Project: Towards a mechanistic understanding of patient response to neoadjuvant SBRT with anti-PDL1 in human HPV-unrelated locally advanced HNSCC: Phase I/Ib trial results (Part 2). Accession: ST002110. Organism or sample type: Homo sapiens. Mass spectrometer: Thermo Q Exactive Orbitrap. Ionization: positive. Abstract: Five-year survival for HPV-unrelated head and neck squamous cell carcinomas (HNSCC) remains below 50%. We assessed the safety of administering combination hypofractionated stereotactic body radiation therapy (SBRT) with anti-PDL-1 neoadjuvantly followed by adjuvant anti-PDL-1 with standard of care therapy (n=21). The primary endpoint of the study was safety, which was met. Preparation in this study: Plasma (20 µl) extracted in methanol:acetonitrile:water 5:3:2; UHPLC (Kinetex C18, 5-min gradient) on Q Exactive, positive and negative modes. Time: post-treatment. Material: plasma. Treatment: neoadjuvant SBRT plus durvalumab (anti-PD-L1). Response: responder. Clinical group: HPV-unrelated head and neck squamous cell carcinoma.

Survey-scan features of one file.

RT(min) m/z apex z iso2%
2.55 802.534 1.1e4 - -
2.55 769.591 9.2e3 - -
2.55 217.104 8.5e3 - -
2.55 813.613 8.5e3 - -
2.55 730.537 8.0e3 1 -
2.55 145.127 7.9e3 - -
2.55 839.512 7.8e3 1 -
2.55 856.581 7.4e3 - -
2.55 210.127 7.1e3 - -
2.55 113.017 6.7e3 - -
2.55 497.342 5.6e3 - -
2.55 768.551 5.5e3 - -
2.55 140.068 5.2e3 - -
2.55 133.530 5.1e3 - -
2.55 147.128 4.4e3 - -
2.55 468.307 3.9e3 - -
2.55 107.070 3.5e3 - -
2.55 226.951 3.5e3 - -
2.56 84.081 1.4e5 1 -
2.56 111.020 1.0e5 - -
2.56 84.064 8.5e4 - -
2.56 118.086 4.5e4 - -
2.56 184.985 3.9e4 - -
2.56 104.107 2.0e4 - -
2.56 833.584 1.8e4 - -
2.56 830.565 1.6e4 - -
2.56 701.557 1.2e4 - -
2.56 173.078 7.6e3 - -
2.56 107.967 7.2e3 - -
2.56 862.508 7.2e3 - -
2.56 144.930 7.1e3 - -
2.56 769.558 6.5e3 1 -
2.56 140.904 6.1e3 - -
2.56 746.566 5.6e3 - -
2.56 75.100 5.5e3 - -
2.56 91.006 5.4e3 - -
2.56 123.091 4.8e3 - -
2.56 144.924 4.5e3 - -
2.56 522.355 4.4e3 - -
2.56 199.015 4.4e3 - -
2.56 145.039 4.1e3 - -
2.56 818.603 3.8e3 - -
2.56 91.504 3.5e3 - -
2.57 143.981 4.4e3 - -
2.58 512.415 6.6e3 - -
2.58 556.442 4.9e3 - -
2.58 142.123 2.1e3 - -
2.59 782.061 7.9e3 - -
2.59 793.052 5.4e3 - -
2.59 248.056 2.6e3 - -
2.59 773.652 2.4e3 - -
2.60 280.263 1.7e4 - -
2.60 123.941 2.5e3 - -
2.60 504.308 2.3e3 - -
2.61 336.326 1.1e4 - -
2.61 380.337 5.7e3 - -
2.61 424.363 4.7e3 - -
2.61 103.050 4.1e3 - -
2.61 750.543 4.0e3 - -
2.61 767.576 3.7e3 - -
2.61 299.258 3.3e3 - -
2.61 221.870 2.3e3 - -
2.62 138.906 7.1e3 - -
2.62 880.477 6.3e3 - -
2.62 468.389 6.1e3 - -
2.62 429.318 4.7e3 - -
2.62 140.904 3.5e3 - -
2.62 385.292 2.6e3 - -
2.62 141.103 2.6e3 - -
2.63 122.924 6.5e3 - -
2.63 148.935 2.9e3 - -
2.63 311.163 1.9e3 - -
2.63 93.057 1.5e3 - -
2.64 324.326 2.0e3 - -
2.65 352.321 1.1e4 - -
2.65 374.303 5.5e3 - -
2.66 518.322 8.8e3 1 -
2.66 717.590 5.2e3 - -
2.66 796.076 4.3e3 - -
2.66 819.571 3.4e3 - -
2.66 821.528 3.2e3 - -
2.66 863.512 3.2e3 - -
2.66 764.554 2.2e3 - -
2.66 368.425 2.0e3 - -
2.67 226.012 2.4e4 1 -
2.67 838.509 1.2e4 - -
2.67 203.934 6.1e3 - -
2.67 90.507 5.6e3 - -
2.67 341.266 5.2e3 - -
2.67 228.232 5.1e3 - -
2.67 865.527 3.9e3 - -
2.67 336.310 3.6e3 - -
2.67 848.540 3.4e3 - -
2.67 116.143 3.0e3 - -
2.67 258.980 2.9e3 - -
2.67 891.543 2.6e3 - -
2.67 174.128 2.2e3 - -
2.67 254.248 2.1e3 - -
2.67 346.009 1.7e3 - -
2.67 252.972 1.6e3 - -
2.68 820.582 4.2e3 - -
2.68 755.540 3.8e3 - -
2.68 132.055 1.9e3 - -
2.69 65.019 2.1e3 - -
2.69 184.018 2.0e3 - -
2.69 822.596 1.8e3 - -
2.69 544.339 2.7e4 1 -
2.69 566.321 6.6e3 - -
2.69 794.060 6.3e3 - -
2.69 727.567 5.4e3 - -
2.69 219.976 5.4e3 - -
2.69 690.562 5.2e3 - -
2.69 790.622 3.9e3 - -
2.69 798.599 3.6e3 - -
2.69 864.519 3.6e3 - -
2.69 356.285 3.2e3 - -
2.69 198.017 3.1e3 - -
2.69 890.538 3.1e3 - -
2.69 531.386 3.0e3 - -
2.69 806.060 3.0e3 - -
2.69 125.000 2.8e3 - -
2.69 791.575 2.6e3 - -
2.69 360.362 2.5e3 - -
2.69 819.068 2.4e3 - -
2.69 723.540 2.4e3 - -
2.69 547.356 2.1e3 - -
2.69 333.334 2.1e3 - -
2.69 252.174 1.9e3 - -
2.69 807.633 1.9e3 - -
2.69 139.087 1.8e3 - -
2.71 568.339 1.9e4 1 -
2.71 590.321 6.2e3 - -
2.71 770.062 6.2e3 - -
2.71 90.507 6.1e3 - -
2.71 807.068 5.3e3 - -
2.71 483.408 5.0e3 - -
2.71 822.538 4.7e3 - -
2.71 300.289 4.0e3 - -
2.71 835.665 2.9e3 - -
2.71 747.572 2.8e3 - -
2.71 711.540 2.8e3 - -
2.71 167.999 2.6e3 - -
2.71 770.599 2.5e3 - -
2.71 165.113 2.4e3 - -
2.72 350.326 1.3e4 - -
2.72 399.308 1.3e4 - -
2.72 443.334 9.4e3 1 -
2.72 157.988 7.8e3 - -
2.72 227.010 6.9e3 - -
2.72 494.323 5.5e3 - -
2.72 377.326 5.1e3 - -
2.72 429.372 3.8e3 - -
2.72 185.007 2.9e3 - -
2.72 751.573 2.7e3 - -
2.73 178.949 2.8e3 - -
2.73 408.747 2.3e3 - -
2.73 817.590 2.0e3 - -
2.73 755.573 1.5e3 - -
2.74 81.045 8.1e4 - -
2.74 113.071 5.9e4 - -
2.74 152.082 4.1e3 - -
2.74 84.044 4.1e3 - -
2.74 133.033 3.1e3 - -
2.74 226.216 2.1e3 - -
2.75 112.019 3.2e4 - -
2.75 152.047 5.4e3 - -
2.75 91.006 4.9e3 - -
2.75 100.011 2.3e3 - -
2.75 114.016 2.1e3 - -
2.75 354.931 1.9e3 - -
2.75 131.534 7.7e4 - -
2.75 132.531 3.1e4 - -
2.75 132.035 8.9e3 - -
2.75 407.748 5.4e3 - -
2.75 333.300 5.3e3 - -
2.75 123.941 3.9e3 - -
2.75 615.780 3.6e3 - -
2.75 820.076 2.5e3 - -
2.75 742.537 2.5e3 - -
2.75 419.748 2.3e3 - -
2.75 771.067 2.2e3 - -
2.75 820.619 2.2e3 - -
2.75 698.528 1.9e3 - -
2.75 148.981 1.5e3 - -
2.76 810.600 1.3e5 - -
2.76 139.988 7.6e4 1 37
2.76 834.600 3.4e4 - -
2.76 181.014 3.1e4 - -
2.76 832.582 2.8e4 - -
2.76 788.616 2.6e4 - -
2.76 705.582 1.8e4 - -
2.76 394.352 1.8e4 1 -
2.76 355.281 1.6e4 - -
2.76 482.405 1.6e4 - -
2.76 140.986 1.5e4 - -
2.76 186.981 1.4e4 - -
2.76 438.378 1.4e4 1 -
2.76 836.613 1.4e4 - -
2.76 772.585 1.4e4 1 -
2.76 217.979 1.2e4 - -
